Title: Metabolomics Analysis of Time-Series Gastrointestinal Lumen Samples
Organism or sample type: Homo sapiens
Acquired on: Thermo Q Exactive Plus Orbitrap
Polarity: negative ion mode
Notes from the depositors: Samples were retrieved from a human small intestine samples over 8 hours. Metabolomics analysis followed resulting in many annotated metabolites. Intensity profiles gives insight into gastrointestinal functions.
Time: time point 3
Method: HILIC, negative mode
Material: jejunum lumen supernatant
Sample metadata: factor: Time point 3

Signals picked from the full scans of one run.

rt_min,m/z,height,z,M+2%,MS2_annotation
0.05,115.919,1.3e6,-,-,
0.07,144.922,6.9e5,-,-,
0.07,91.002,9.1e5,-,-,
0.13,144.922,6.9e5,-,-,
0.15,115.919,1.3e6,-,-,
0.15,144.922,6.9e5,-,-,
0.15,115.919,1.3e6,1,-,
0.19,144.922,7.3e5,-,-,
0.20,115.919,1.4e6,-,-,
0.23,115.919,1.2e6,-,-,
0.26,115.919,1.3e6,-,-,
0.26,144.922,7.3e5,-,-,
0.30,144.922,6.9e5,-,-,
0.32,115.919,1.4e6,-,-,
0.32,144.922,7.4e5,-,-,
0.36,115.919,1.4e6,1,-,
0.36,144.922,7.5e5,-,-,
0.39,144.922,7.4e5,-,-,
0.40,100.932,2.4e6,-,-,
0.41,144.922,7.4e5,-,-,
0.42,115.919,1.4e6,-,-,
0.47,115.919,1.4e6,1,-,
0.49,144.922,7.2e5,-,-,
0.53,115.919,1.4e6,1,-,
0.62,115.919,1.4e6,-,-,
0.63,115.919,1.3e6,-,-,
0.67,144.922,7.6e5,-,-,
0.68,115.919,1.5e6,-,-,
0.69,100.932,2.5e6,-,-,
0.71,144.922,7.6e5,-,-,
0.71,100.932,2.4e6,-,-,
0.73,115.919,1.5e6,-,-,
0.75,100.932,2.4e6,-,-,
0.75,115.919,1.3e6,-,-,
0.78,115.919,1.5e6,-,-,
0.78,144.922,7.5e5,-,-,
0.79,115.919,1.5e6,-,-,
0.80,144.922,7.5e5,-,-,
0.81,100.932,2.3e6,-,-,
0.83,115.919,1.4e6,-,-,
0.84,100.932,2.4e6,-,-,
0.85,98.947,8.9e5,-,-,
0.87,115.919,1.2e6,-,-,
0.89,115.919,1.5e6,-,-,
0.89,144.922,7.7e5,-,-,
0.93,115.919,1.3e6,-,-,
0.94,115.919,1.5e6,-,-,
0.96,144.922,7.6e5,-,-,
0.98,144.922,7.9e5,-,-,
1.00,188.985,5.4e6,1,4,C6H5O5S-
1.00,115.919,1.4e6,-,-,
1.03,61.987,9.6e5,-,-,
1.04,303.231,2.2e7,1,2,FA 20:4; C20H32O2 [M-H]-
1.04,327.231,1.8e7,1,2,FA 22:6; C22H32O2 [M-H]-
1.04,239.058,1.6e6,-,-,
1.04,144.922,8.5e5,-,-,
1.04,340.084,7.9e5,1,-,
1.04,187.940,7.5e5,-,-,
1.04,305.247,6.8e5,1,-,
1.05,100.932,3.3e6,-,-,
1.05,301.216,3.2e6,1,4,FA 20:5; C20H30O2 [M-H]-
1.05,231.930,2.4e6,-,-,
1.05,378.100,2.1e6,1,4,C18H20NO6S-
1.05,583.254,9.2e5,1,7,
1.05,116.927,8.6e5,-,-,
1.06,279.232,1.6e6,1,3,
1.06,377.068,7.4e5,1,-,C18H17O7S-
1.06,317.113,8.6e5,1,-,
1.07,352.084,7.1e6,1,4,C16H18NO6S-
1.07,321.209,2.2e6,1,-,
1.08,115.919,9.8e5,-,-,
1.08,144.922,8.0e5,-,-,
1.10,293.178,4.4e6,1,5,
1.10,172.990,1.5e6,1,4,C6H6O4S [M-H]-
1.10,313.118,5.3e7,1,2,
1.10,148.075,5.6e6,1,-,
1.10,201.065,2.5e6,1,-,
1.10,365.089,1.3e6,1,32,
1.10,349.094,1.1e6,1,30,
1.10,91.002,9.5e5,-,-,
1.11,329.113,2.0e7,1,2,
1.11,150.054,7.1e5,1,-,
1.11,127.038,6.9e5,1,-,
1.12,579.272,7.9e5,1,-,
1.12,595.267,6.8e5,-,-,
1.12,265.147,2.4e7,1,4,
1.12,372.101,8.0e5,1,4,
1.12,159.055,6.4e5,1,-,
1.14,157.899,6.1e6,1,4,
1.15,178.879,3.4e6,1,40,
1.15,199.880,1.5e6,-,-,
1.15,287.835,1.3e6,1,17,
1.15,158.899,7.2e5,-,-,
1.16,100.932,2.0e6,-,-,
1.17,121.028,1.8e6,1,-,
1.17,190.964,2.5e6,1,5,
1.18,357.108,7.3e5,1,3,
1.20,115.919,1.2e6,-,-,
1.20,144.922,7.3e5,-,-,
1.21,100.932,2.6e6,-,-,
1.21,339.264,1.1e6,1,3,
1.23,115.919,1.5e6,-,-,
1.23,144.922,7.7e5,-,-,
1.25,124.997,2.3e6,1,1,
1.26,99.043,1.8e6,-,-,
1.27,99.043,6.1e6,1,1,
1.28,100.932,2.9e6,-,-,
1.28,115.919,1.2e6,-,-,
1.28,144.922,8.2e5,1,-,
1.29,339.198,6.7e5,1,5,
1.29,191.045,6.6e5,1,-,C9H7N2O3-
1.31,271.843,4.0e6,-,-,
1.31,380.712,3.5e6,-,-,
1.31,299.874,3.0e6,-,-,
1.31,254.816,1.5e6,-,-,
1.31,276.798,6.6e5,-,-,
1.32,126.903,8.0e7,-,-,
1.32,316.737,3.4e6,-,-,
1.32,327.905,2.0e6,1,-,
1.32,226.829,1.8e6,-,-,
1.32,318.736,1.4e6,-,-,
1.32,91.002,1.0e6,1,-,
1.32,252.001,8.4e5,2,-,
1.32,337.738,6.4e5,-,-,
1.34,173.985,7.4e6,1,4,
1.36,325.183,5.1e6,1,2,C18H29O3S-
1.37,112.984,1.9e7,1,-,
1.38,311.167,6.8e6,1,4,
1.38,188.001,8.3e5,1,5,C6H6NO4S-
1.38,367.157,6.5e5,1,3,
1.39,297.152,4.3e6,1,4,
1.40,244.003,1.8e6,2,-,
1.41,242.175,8.0e5,1,-,C13H24NO3-
1.42,100.932,2.8e6,-,-,
1.42,144.922,7.9e5,-,-,
1.43,112.984,6.6e5,-,-,
1.44,115.919,1.2e6,-,-,
1.47,259.009,1.9e6,2,-,
1.48,393.063,9.1e5,1,-,C18H17O8S-
1.48,236.006,6.9e5,2,-,
1.49,187.096,2.5e6,1,-,Azelaic acid; C9H16O4 [M-H]-
1.50,427.178,7.7e5,1,-,
1.50,357.108,7.6e5,-,-,
1.51,251.011,2.9e6,2,-,
1.51,138.054,1.8e6,1,-,
1.51,499.308,1.0e6,1,3,
1.52,347.123,1.6e6,1,2,
1.52,377.068,8.5e5,-,-,C18H17O7S-
1.52,331.128,4.0e6,1,2,C17H19N2O5-
1.52,255.113,3.5e6,1,1,C15H15N2O2-
1.52,329.113,9.5e5,1,-,
1.52,413.162,7.9e5,1,-,
1.52,595.348,6.7e5,1,-,
1.52,311.102,6.6e5,-,-,
1.53,313.118,9.2e5,1,2,C17H17N2O4-
1.53,186.112,8.9e5,-,-,
1.56,61.987,7.3e5,-,-,
1.56,95.023,1.1e6,1,-,
1.58,100.932,2.4e6,-,-,
1.58,115.919,1.1e6,-,-,
1.58,144.922,7.3e5,-,-,
1.59,160.109,1.2e6,1,-,
1.61,115.919,1.3e6,-,-,
1.61,144.922,8.0e5,-,-,
1.63,179.056,3.2e6,1,-,
1.63,144.922,7.8e5,-,-,
1.64,100.932,2.7e6,-,-,
1.64,117.054,6.9e5,-,-,
1.66,115.919,1.2e6,-,-,
1.66,117.054,6.6e5,1,-,
1.67,100.932,2.6e6,-,-,
1.69,258.991,7.2e5,1,5,C9H7O7S-
1.70,145.049,7.7e5,1,-,
1.71,83.023,7.0e5,1,-,
1.73,251.011,4.3e6,2,-,
1.73,144.922,6.9e5,-,-,
1.75,115.919,1.0e6,-,-,
1.75,129.018,1.4e6,-,-,
1.78,115.919,1.1e6,-,-,
1.79,228.008,8.5e5,2,-,
1.80,377.068,1.1e6,1,4,C18H17O7S-
1.83,103.038,1.3e6,1,-,
1.85,144.922,7.2e5,-,-,
1.85,100.932,2.4e6,-,-,
1.85,115.919,1.2e6,-,-,
1.88,144.922,7.3e5,-,-,
1.89,100.932,2.5e6,-,-,
1.89,115.919,1.4e6,-,-,
1.90,115.919,1.4e6,-,-,
1.92,103.038,3.4e6,1,1,
1.93,100.932,2.5e6,-,-,
1.94,115.919,1.2e6,-,-,
1.95,273.006,2.0e6,1,4,C10H9O7S-
1.98,100.932,2.5e6,-,-,
2.01,115.919,1.2e6,1,-,
2.05,144.922,7.7e5,1,3,
2.06,100.932,2.6e6,-,-,
2.07,144.922,7.9e5,-,-,
2.07,271.165,1.4e6,1,-,
2.07,115.919,1.3e6,-,-,
